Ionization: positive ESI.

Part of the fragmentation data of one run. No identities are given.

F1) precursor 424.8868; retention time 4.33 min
400.912  188, 399.966  180, 316.895  242, 316.889  173, 305.930  137, 294.877  141, 288.920  999, 245.024  126, 242.935  155, 239.155  592, 239.099  148, 226.970  184, 226.956  191, 224.878  141, 220.934  963, 218.915  209, 208.884  144, 195.124  137

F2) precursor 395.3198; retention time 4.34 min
395.324  287, 393.293  154, 377.316  512, 359.191  250, 347.098  142, 338.662  146, 329.239  191, 315.714  154, 290.922  137, 273.246  142, 262.957  150, 252.192  146, 251.182  304, 219.871  241, 215.904  196, 211.148  346, 196.126  308, 195.126  999

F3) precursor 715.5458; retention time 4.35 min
556.903  110, 512.867  162, 462.957  104, 376.898  106, 375.311  100, 362.930  194, 305.917  92, 304.233  162, 303.277  115, 303.230  999, 300.888  92, 298.967  127, 297.224  111, 288.915  104, 272.938  94, 226.975  150, 226.951  753, 200.955  117

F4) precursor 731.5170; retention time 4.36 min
729.532  435, 683.867  130, 606.823  170, 511.862  122, 477.906  151, 463.855  122, 362.921  146, 360.876  135, 350.913  170, 319.203  135, 288.921  212, 246.944  154, 242.925  146, 226.971  382, 226.952  999, 220.930  132, 200.951  164, 198.966  117

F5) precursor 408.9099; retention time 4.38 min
407.334  478, 401.324  290, 395.375  273, 367.111  282, 313.035  316, 294.970  359, 294.116  324, 285.183  265, 279.156  265, 275.896  410, 272.952  999, 228.959  265, 226.955  273, 220.933  529, 217.107  290, 204.955  418, 196.129  675, 195.121  905

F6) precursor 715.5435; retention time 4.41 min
610.854  49, 599.500  56, 598.868  55, 480.906  46, 436.334  53, 435.328  97, 431.295  64, 379.910  47, 379.333  49, 378.322  99, 377.317  147, 304.233  178, 303.287  54, 303.271  49, 303.257  60, 303.229  999, 284.952  53, 226.949  400

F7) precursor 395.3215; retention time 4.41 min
393.304  261, 393.135  132, 381.396  114, 377.313  354, 363.162  100, 363.077  105, 329.237  164, 296.961  108, 251.178  261, 225.165  146, 211.148  328, 207.217  120, 198.956  182, 197.135  152, 196.121  111, 195.160  97, 195.144  158, 195.122  999

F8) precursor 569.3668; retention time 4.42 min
499.835  539, 498.831  726, 457.906  300, 457.198  340, 434.875  293, 430.917  293, 430.834  333, 372.228  346, 371.251  313, 371.227  446, 371.208  280, 368.893  326, 366.932  313, 328.908  340, 322.948  333, 294.958  413, 288.925  393, 226.955  999

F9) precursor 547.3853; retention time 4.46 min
545.884  43, 480.874  49, 463.897  40, 432.832  35, 404.910  44, 362.922  38, 356.916  36, 346.153  45, 324.151  50, 323.146  154, 306.143  134, 305.161  96, 305.138  999, 302.955  37, 242.926  46, 226.952  200, 211.021  87, 198.952  75

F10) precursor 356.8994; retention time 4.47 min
330.898  139, 293.833  130, 289.178  121, 288.983  153, 288.918  525, 288.333  130, 273.899  130, 270.966  167, 240.979  390, 234.123  167, 226.955  149, 223.869  130, 223.212  125, 220.981  153, 220.946  455, 220.934  999, 219.974  121, 200.906  116

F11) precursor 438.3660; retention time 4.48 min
421.350  112, 395.920  114, 381.940  214, 368.843  83, 362.958  83, 349.105  78, 322.893  107, 304.896  90, 301.207  95, 300.897  166, 295.983  76, 288.920  88, 255.191  78, 244.948  85, 239.150  999, 232.911  128, 226.954  138, 213.046  78

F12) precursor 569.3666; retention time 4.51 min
487.828  136, 470.902  101, 430.850  145, 430.830  119, 407.882  103, 398.829  115, 388.917  222, 371.233  447, 362.921  232, 345.848  108, 336.801  250, 308.929  122, 288.922  176, 254.977  124, 226.950  999, 216.927  136, 200.953  98, 198.956  173

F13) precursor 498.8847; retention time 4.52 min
436.938  91, 430.900  85, 430.839  123, 426.260  65, 394.867  67, 385.873  115, 361.055  69, 331.929  73, 320.886  67, 319.686  77, 294.942  165, 293.015  65, 283.176  276, 228.960  101, 226.985  71, 226.952  999, 210.240  67, 198.952  125

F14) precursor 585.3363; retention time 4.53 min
520.931  179, 402.914  229, 382.920  233, 318.896  197, 311.936  161, 304.975  193, 300.922  161, 288.912  322, 270.946  183, 255.100  183, 245.120  158, 226.965  272, 226.950  999, 225.050  168, 221.135  158, 216.922  179, 198.952  150, 198.942  186

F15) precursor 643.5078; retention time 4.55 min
605.552  209, 601.798  178, 590.844  280, 574.886  245, 466.859  188, 455.872  178, 440.852  209, 437.190  291, 424.906  194, 374.892  255, 341.311  245, 287.982  188, 256.960  265, 242.935  275, 232.916  316, 226.979  295, 226.953  999, 200.950  698

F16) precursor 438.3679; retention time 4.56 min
414.865  90, 381.939  132, 379.246  80, 349.268  82, 331.918  122, 322.880  77, 301.205  137, 300.922  145, 300.905  77, 283.869  85, 274.183  80, 254.903  117, 239.148  999, 235.984  85, 226.981  102, 217.127  95, 211.023  135, 197.891  142

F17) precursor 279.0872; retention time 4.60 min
264.977  115, 254.996  95, 254.917  140, 250.174  136, 246.031  119, 237.046  136, 235.164  99, 220.060  136, 219.087  128, 219.056  432, 214.924  107, 205.091  107, 204.079  95, 203.074  214, 202.996  111, 202.049  477, 201.045  999, 196.918  103

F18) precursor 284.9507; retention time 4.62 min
283.219  599, 269.994  999, 268.266  770, 265.169  685, 254.148  714, 251.197  799, 251.184  685, 243.173  856, 242.963  770, 240.091  714, 239.141  913, 226.967  770, 226.091  941, 225.054  714, 220.949  742, 208.886  742, 200.095  628, 196.955  885

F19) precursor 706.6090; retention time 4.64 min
594.844  152, 574.838  142, 572.851  166, 572.835  163, 437.187  225, 430.919  173, 391.317  163, 362.932  204, 331.909  156, 326.950  249, 321.888  152, 310.917  301, 300.886  225, 298.941  156, 288.919  145, 226.951  999, 220.939  183, 198.954  242

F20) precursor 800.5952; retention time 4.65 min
687.624  46, 662.604  26, 661.607  91, 660.601  443, 659.695  33, 659.639  122, 659.597  999, 659.560  66, 397.368  55, 340.939  26, 337.278  64, 306.274  48, 263.261  28, 263.236  106, 256.965  27, 243.947  30, 226.952  261, 203.177  32

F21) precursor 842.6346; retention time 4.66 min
708.701  162, 707.630  521, 706.634  559, 546.789  192, 504.231  205, 496.882  209, 446.889  235, 444.885  162, 432.848  222, 385.331  196, 362.924  295, 305.184  175, 294.942  179, 281.886  162, 227.962  260, 226.974  256, 226.952  999, 226.937  239

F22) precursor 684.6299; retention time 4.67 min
667.661  311, 666.646  677, 666.633  585, 572.821  174, 429.090  170, 405.919  292, 328.335  322, 328.328  422, 311.329  281, 311.312  181, 310.308  848, 300.287  270, 292.302  300, 288.933  185, 282.283  174, 280.306  259, 226.984  241, 226.951  999

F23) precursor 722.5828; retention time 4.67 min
722.593  829, 637.938  134, 592.922  150, 586.873  140, 570.366  134, 538.889  147, 502.857  147, 499.855  170, 430.919  160, 404.957  187, 391.308  267, 362.921  134, 288.932  177, 287.918  190, 285.179  160, 242.928  164, 226.948  999, 220.931  160

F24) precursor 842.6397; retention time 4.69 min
840.618  94, 766.805  94, 707.644  92, 706.637  463, 706.619  428, 659.586  131, 580.430  272, 562.432  182, 552.891  86, 550.852  102, 505.242  86, 504.232  125, 439.217  149, 430.914  88, 414.924  92, 288.918  106, 226.952  999, 198.960  96

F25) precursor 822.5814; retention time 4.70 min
779.540  128, 682.593  188, 682.572  120, 681.751  107, 681.595  162, 681.574  258, 659.596  571, 484.845  130, 478.837  104, 430.922  159, 362.935  185, 355.316  115, 284.958  112, 268.928  117, 267.924  276, 242.928  125, 226.951  999, 220.932  110

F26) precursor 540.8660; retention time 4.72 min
493.860  282, 474.857  244, 403.885  260, 379.029  271, 368.867  276, 362.899  250, 336.927  712, 336.864  239, 334.917  298, 327.204  999, 327.180  260, 299.828  234, 282.279  276, 270.967  303, 226.950  595, 220.949  266, 216.919  553, 200.960  367

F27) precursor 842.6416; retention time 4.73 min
707.633  560, 706.616  337, 659.591  295, 580.430  813, 563.424  383, 562.415  392, 226.952  999

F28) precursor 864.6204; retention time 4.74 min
806.575  130, 805.568  504, 683.585  98, 682.589  225, 682.572  332, 681.582  999, 661.595  85, 660.615  326, 660.594  104, 660.586  125, 659.610  390, 659.604  474, 659.591  456, 362.935  85, 263.238  124, 226.968  165, 226.951  779, 226.934  103

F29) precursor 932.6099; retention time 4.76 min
932.616  511, 866.682  120, 866.633  116, 865.650  519, 864.653  789, 806.566  250, 805.632  109, 805.583  579, 682.580  104, 681.582  476, 681.574  644, 681.569  474, 660.602  102, 659.607  191, 492.879  102, 362.933  118, 226.952  999, 198.955  99

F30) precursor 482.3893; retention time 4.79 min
465.383  103, 453.313  84, 385.937  113, 384.977  81, 369.871  98, 367.915  128, 346.927  155, 346.912  81, 342.178  79, 329.249  81, 327.008  79, 320.889  86, 307.003  96, 288.957  118, 284.182  135, 284.173  153, 283.175  999, 226.948  162

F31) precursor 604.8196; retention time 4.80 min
536.858  256, 536.842  304, 484.850  138, 454.915  131, 442.827  154, 441.903  189, 427.877  166, 401.281  128, 398.902  144, 381.819  144, 305.918  128, 304.965  202, 304.899  150, 303.939  166, 262.924  166, 226.952  999, 216.923  186, 194.933  173

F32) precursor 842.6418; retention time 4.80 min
795.769  196, 681.574  192, 660.592  215, 659.599  196, 581.435  260, 580.434  501, 573.853  181, 562.431  377, 434.861  294, 362.922  192, 294.939  283, 226.971  226, 226.950  999, 198.954  241

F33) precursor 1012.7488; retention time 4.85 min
877.266  72, 805.589  92, 739.366  86, 697.787  70, 633.794  105, 602.901  70, 569.094  78, 551.287  70, 441.903  72, 430.909  72, 318.180  109, 297.893  70, 284.954  103, 281.909  68, 242.925  135, 226.975  265, 226.951  999, 198.951  146

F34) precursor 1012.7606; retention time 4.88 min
1010.358  66, 864.658  62, 681.594  64, 681.575  79, 638.816  64, 600.835  73, 576.519  76, 575.516  110, 430.903  89, 402.905  83, 346.933  62, 294.936  136, 288.926  73, 256.963  75, 253.948  64, 242.923  110, 226.950  999, 198.956  91

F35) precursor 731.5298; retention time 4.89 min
714.546  493, 713.552  822, 713.503  127, 596.866  100, 533.896  132, 437.182  122, 434.313  107, 433.302  102, 430.917  107, 376.307  107, 362.924  172, 284.953  105, 267.929  105, 242.927  135, 226.950  999, 220.941  152, 200.955  110, 198.957  192

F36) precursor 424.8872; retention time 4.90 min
404.292  179, 357.144  244, 355.005  172, 331.922  191, 302.998  130, 288.955  305, 288.922  999, 259.891  137, 245.120  320, 241.158  225, 240.159  183, 239.150  659, 235.911  133, 226.954  355, 220.951  252, 220.923  244, 218.913  133, 201.166  130

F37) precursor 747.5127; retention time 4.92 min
657.848  154, 541.873  182, 537.903  182, 530.856  193, 479.240  235, 476.863  165, 372.936  158, 342.882  207, 288.921  435, 284.947  151, 242.919  291, 227.963  172, 227.953  179, 226.952  999, 216.921  165, 214.942  172, 200.947  357, 198.966  154

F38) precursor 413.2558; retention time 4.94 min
413.255  999, 411.163  206, 400.953  194, 378.887  218, 329.952  260, 324.890  212, 313.909  333, 301.145  254, 288.922  315, 286.928  194, 276.907  218, 268.964  206, 252.983  188, 238.824  224, 227.041  218, 226.886  212, 207.055  212, 200.951  303

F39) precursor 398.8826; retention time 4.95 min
383.270  230, 342.768  263, 332.948  329, 331.928  309, 305.922  394, 303.926  394, 301.152  289, 296.296  302, 272.902  230, 263.929  329, 262.923  999, 227.144  237, 209.893  204, 197.135  204, 195.936  230, 195.118  204, 194.939  624, 194.923  223

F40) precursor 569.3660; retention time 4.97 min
471.800  116, 431.855  143, 430.911  119, 424.108  122, 404.910  133, 390.873  114, 376.916  152, 374.908  125, 372.226  141, 371.233  382, 368.883  135, 362.923  550, 338.947  154, 288.920  284, 272.931  143, 226.950  999, 225.048  171, 216.901  100

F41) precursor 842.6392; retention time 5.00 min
822.366  71, 761.977  69, 710.398  69, 591.919  71, 562.425  89, 547.985  79, 500.871  106, 485.844  99, 362.927  89, 361.227  71, 346.886  91, 294.904  116, 288.919  187, 240.199  89, 226.953  999, 225.045  79, 218.919  67, 198.958  193

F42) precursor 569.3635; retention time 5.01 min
569.359  501, 504.861  124, 388.914  132, 376.914  292, 371.242  248, 371.228  334, 362.926  168, 362.911  134, 354.953  107, 296.923  97, 294.932  128, 288.915  136, 284.959  122, 270.952  208, 227.959  143, 226.951  999, 216.974  97, 216.922  178

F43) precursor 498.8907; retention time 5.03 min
482.784  76, 414.809  65, 403.950  100, 399.915  111, 388.919  84, 385.187  67, 362.882  71, 348.940  67, 348.911  69, 318.929  65, 308.934  108, 284.177  98, 283.172  152, 282.914  98, 245.137  65, 227.952  147, 226.953  999, 198.953  104

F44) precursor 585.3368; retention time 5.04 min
551.518  90, 519.913  92, 510.728  90, 508.825  132, 449.022  117, 437.186  112, 428.908  122, 420.918  140, 382.916  112, 371.220  150, 320.848  90, 306.854  105, 304.960  92, 284.951  102, 270.953  102, 264.977  90, 256.970  177, 226.952  999

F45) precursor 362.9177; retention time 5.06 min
331.734  257, 327.141  189, 309.010  196, 302.998  189, 282.239  189, 237.103  203, 226.995  230, 226.952  999, 226.888  182, 226.153  209, 225.057  466, 224.919  175, 218.922  223, 218.860  203, 215.102  182, 207.873  175, 203.107  209, 202.872  182

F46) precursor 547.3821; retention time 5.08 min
481.909  37, 479.943  37, 433.892  38, 404.898  51, 362.917  50, 336.805  74, 323.149  246, 306.167  41, 306.135  167, 305.179  41, 305.167  55, 305.138  999, 288.925  56, 284.965  34, 272.984  46, 254.978  35, 226.954  135, 211.021  44

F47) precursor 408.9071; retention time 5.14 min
396.895  115, 380.023  174, 372.994  122, 350.959  170, 324.905  130, 313.902  130, 307.937  115, 294.929  189, 273.160  181, 272.943  166, 248.045  148, 226.948  211, 202.982  159, 197.193  118, 196.129  244, 195.133  566, 195.123  999, 194.955  130

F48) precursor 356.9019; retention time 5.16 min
355.216  265, 339.152  256, 310.322  290, 297.201  256, 280.895  290, 273.978  248, 261.067  256, 248.238  256, 247.243  299, 238.947  401, 221.938  273, 220.943  999, 220.922  376, 218.922  273, 218.202  248, 208.996  239, 202.961  316, 200.952  401

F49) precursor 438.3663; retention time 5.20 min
436.162  114, 421.352  188, 420.355  82, 377.910  216, 369.170  75, 363.921  148, 347.232  77, 327.989  73, 316.157  68, 304.882  120, 296.958  102, 270.983  75, 240.149  200, 239.148  999, 239.128  127, 232.909  102, 226.952  218, 195.135  75

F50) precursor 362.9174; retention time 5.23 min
336.926  161, 308.897  133, 305.942  161, 295.883  142, 295.217  133, 294.939  147, 275.943  133, 267.925  260, 254.891  137, 251.112  133, 244.098  151, 227.906  133, 226.951  999, 226.052  128, 225.053  265, 220.144  133, 203.062  180, 200.908  156

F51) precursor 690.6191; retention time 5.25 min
663.980  162, 611.380  149, 581.371  157, 574.922  149, 557.902  187, 496.917  183, 486.882  153, 472.891  187, 436.862  221, 378.915  238, 362.928  251, 353.265  149, 344.132  157, 329.237  225, 284.961  153, 226.950  999, 220.939  157, 200.958  191

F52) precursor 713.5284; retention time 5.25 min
575.007  51, 532.944  48, 440.901  48, 434.310  51, 434.300  49, 433.307  487, 415.298  48, 382.921  81, 379.329  66, 304.234  120, 303.252  97, 303.231  999, 288.925  78, 256.919  48, 242.927  56, 226.981  49, 226.951  252, 200.952  54

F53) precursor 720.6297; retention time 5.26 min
717.503  173, 717.010  227, 537.887  154, 514.867  191, 483.794  245, 451.952  250, 434.903  159, 430.905  223, 407.104  164, 385.176  241, 301.202  173, 288.913  236, 270.991  186, 267.913  168, 232.904  150, 226.955  999, 216.924  350, 198.957  195

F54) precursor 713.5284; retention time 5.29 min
608.826  27, 572.801  23, 495.880  20, 477.911  41, 440.870  28, 435.312  21, 434.335  27, 434.305  85, 433.307  299, 430.910  30, 380.333  29, 312.943  28, 304.237  226, 303.276  24, 303.229  999, 227.020  27, 226.954  153, 198.957  39

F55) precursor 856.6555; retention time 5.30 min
823.723  93, 814.116  131, 786.926  98, 619.938  88, 594.452  131, 510.811  88, 472.901  90, 469.975  118, 461.869  93, 457.103  93, 422.816  93, 380.843  90, 362.930  111, 284.962  100, 272.943  139, 243.939  108, 226.952  999, 210.977  113

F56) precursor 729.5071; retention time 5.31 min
656.537  84, 527.920  95, 468.907  105, 460.896  132, 451.320  132, 450.293  124, 449.281  558, 445.864  109, 430.910  153, 362.925  113, 319.192  115, 294.971  109, 288.919  92, 284.958  88, 262.918  86, 242.919  160, 226.951  999, 200.955  118

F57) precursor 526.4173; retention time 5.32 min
523.595  184, 501.772  237, 477.918  309, 477.902  300, 452.874  220, 411.881  202, 411.868  237, 410.840  233, 391.080  179, 388.876  206, 387.067  157, 327.204  999, 320.944  170, 294.931  175, 264.937  157, 260.926  264, 226.951  771, 225.055  229

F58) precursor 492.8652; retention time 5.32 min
490.358  121, 450.901  97, 422.876  130, 396.935  85, 356.923  95, 345.093  83, 327.006  125, 315.969  90, 312.315  76, 311.887  78, 296.903  83, 288.962  104, 288.921  999, 272.983  83, 244.944  128, 226.947  154, 220.940  130, 200.979  76

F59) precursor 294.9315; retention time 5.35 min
293.230  85, 293.112  93, 279.253  85, 277.176  206, 277.098  97, 267.960  69, 252.910  101, 252.866  44, 246.101  146, 238.994  85, 226.952  999, 226.888  73, 226.257  61, 225.054  235, 224.215  61, 215.872  105, 198.895  158, 197.851  65

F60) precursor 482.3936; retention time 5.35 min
424.784  94, 396.898  99, 393.997  86, 354.811  149, 348.902  81, 345.947  112, 323.893  84, 317.946  136, 317.921  99, 295.960  84, 293.169  81, 284.179  212, 283.175  999, 276.899  86, 265.995  89, 242.925  125, 226.952  314, 195.126  99

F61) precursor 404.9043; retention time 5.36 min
403.200  202, 352.920  261, 346.881  333, 339.051  189, 331.873  196, 296.951  287, 285.011  287, 284.940  202, 279.171  202, 275.233  215, 257.159  229, 245.209  196, 225.056  222, 220.931  522, 212.940  196, 201.959  202, 200.954  999, 195.123  457

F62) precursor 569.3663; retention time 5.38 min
489.794  198, 473.848  134, 436.868  297, 430.914  434, 376.901  150, 372.233  198, 371.228  731, 364.943  227, 362.927  562, 362.032  134, 324.939  166, 304.896  137, 304.880  137, 278.894  227, 270.961  217, 232.910  300, 226.966  408, 226.947  999

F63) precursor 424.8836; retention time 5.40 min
356.912  155, 331.924  211, 306.962  114, 305.929  132, 288.924  650, 272.911  146, 250.937  100, 245.117  331, 241.157  144, 240.153  149, 239.174  190, 239.152  999, 232.907  103, 228.964  129, 226.952  237, 220.949  149, 220.934  697, 203.074  208

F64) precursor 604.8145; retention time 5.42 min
536.846  487, 528.844  159, 469.766  159, 440.000  189, 406.807  263, 404.917  487, 398.902  189, 352.963  249, 343.956  184, 312.933  224, 305.923  318, 288.929  303, 286.918  164, 276.971  204, 235.000  159, 226.953  999, 203.127  283, 200.960  164

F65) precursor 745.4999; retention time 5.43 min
677.982  95, 644.837  136, 608.862  97, 472.935  99, 413.905  103, 413.304  95, 404.915  101, 362.922  222, 354.915  134, 288.922  211, 286.918  121, 256.961  106, 242.924  103, 232.895  121, 226.951  999, 216.922  123, 200.942  123, 198.953  99

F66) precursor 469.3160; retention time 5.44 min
428.801  241, 393.132  143, 372.891  147, 353.902  183, 332.906  245, 330.901  250, 284.174  223, 283.177  999, 272.907  285, 267.905  147, 262.922  201, 259.299  161, 247.135  143, 242.217  143, 238.283  156, 225.080  152, 209.927  143, 200.951  205

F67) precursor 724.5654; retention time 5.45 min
466.872  103, 441.895  99, 410.313  158, 409.303  166, 393.351  114, 392.304  356, 391.328  204, 391.302  999, 368.956  103, 364.268  93, 363.307  244, 363.263  223, 333.935  97, 266.167  114, 256.964  110, 226.967  158, 226.950  434, 198.955  185

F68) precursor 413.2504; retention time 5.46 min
387.986  999, 382.173  614, 339.037  730, 331.926  653, 327.934  634, 313.290  711, 295.207  653, 288.926  884, 286.939  672, 285.845  749, 278.938  749, 278.909  672, 278.892  749, 250.886  614, 232.910  941, 226.954  960, 204.927  979, 197.126  653

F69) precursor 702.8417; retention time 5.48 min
700.544  111, 654.897  99, 606.866  95, 576.790  83, 504.860  101, 498.905  101, 483.265  79, 478.864  70, 430.917  357, 418.872  131, 363.290  113, 317.253  70, 288.925  103, 254.883  70, 242.924  115, 228.958  111, 226.952  999, 198.959  211

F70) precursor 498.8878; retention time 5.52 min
450.893  68, 431.962  48, 430.842  61, 374.978  56, 370.830  50, 362.926  128, 362.867  117, 358.934  56, 331.921  57, 296.934  56, 283.176  157, 244.895  75, 227.985  56, 227.971  50, 227.948  71, 226.984  68, 226.951  999, 225.054  115

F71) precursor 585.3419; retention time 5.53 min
472.908  105, 466.826  98, 451.887  89, 446.884  121, 424.811  125, 412.962  83, 394.915  89, 371.252  85, 371.218  125, 349.200  85, 331.919  127, 328.202  139, 316.928  83, 286.939  150, 243.934  103, 226.967  168, 226.952  999, 216.930  107

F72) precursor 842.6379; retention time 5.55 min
788.417  96, 683.941  82, 664.946  79, 597.504  79, 569.390  86, 465.280  127, 461.182  84, 430.839  163, 410.217  84, 362.923  82, 332.847  84, 329.232  118, 297.082  79, 294.940  125, 226.952  999, 216.924  101, 199.037  82, 198.955  77

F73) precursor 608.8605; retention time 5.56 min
542.935  165, 492.870  198, 472.908  185, 404.920  198, 404.857  209, 402.849  155, 381.910  168, 337.173  151, 336.929  511, 311.303  182, 294.924  161, 258.942  148, 244.992  178, 226.950  999, 225.056  168, 220.933  151, 216.922  225, 198.958  182

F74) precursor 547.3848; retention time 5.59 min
489.833  70, 471.795  71, 336.800  75, 324.148  56, 323.152  329, 306.141  222, 305.164  77, 305.138  999, 288.916  49, 272.946  48, 254.969  45, 232.888  45, 226.963  57, 226.951  133, 216.921  46, 211.022  67, 206.910  44, 198.958  53
